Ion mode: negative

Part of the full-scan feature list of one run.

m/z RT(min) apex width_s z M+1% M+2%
162.987 5.19 9.1e0 4 - - -
533.166 5.20 3.1e1 6 - - -
371.110 5.20 2.9e1 6 - - -
503.161 5.20 1.1e1 5 - - -
162.982 5.20 9.1e0 6 - - -
533.158 5.21 4.5e1 4 - - -
132.871 5.21 6.4e0 3 - - -
823.298 5.22 2.2e1 9 - - -
514.118 5.23 1.8e1 3 - - -
577.143 5.23 1.7e1 3 - - -
121.031 5.24 2.7e1 3 - - -
223.056 5.25 2.8e1 6 - - -
532.058 5.26 5.5e1 2 - - -
361.906 5.26 4.6e1 3 - - -
520.008 5.26 3.9e1 6 - - -
501.166 5.26 2.7e1 6 - - -
586.951 5.27 5.8e1 3 - - -
1077.075 5.27 2.1e1 4 - - -
1460.214 5.27 2.0e1 4 - - -
210.899 5.27 1.7e1 5 - - -
687.956 5.27 1.2e1 4 - - -
564.014 5.28 5.6e1 4 - - -
1412.262 5.28 4.1e1 5 - - -
494.068 5.28 2.8e1 6 - - -
463.633 5.28 2.8e1 3 - - -
1447.214 5.28 2.6e1 3 - - -
115.922 5.28 1.9e1 5 - - -
1270.398 5.28 1.9e1 3 - - -
558.027 5.29 2.8e1 4 - - -
259.013 5.29 2.8e1 4 - - -
1014.080 5.29 2.8e1 3 - - -
1016.072 5.29 2.3e1 5 - - -
450.079 5.29 2.0e1 3 - - -
952.164 5.29 2.0e1 3 - - -
418.107 5.29 1.8e1 5 - - -
1033.088 5.29 1.6e1 5 - - -
1078.015 5.29 1.1e1 3 - - -
506.999 5.29 5.3e1 3 - - -
994.094 5.29 5.0e1 5 - - -
557.019 5.29 4.7e1 6 - - -
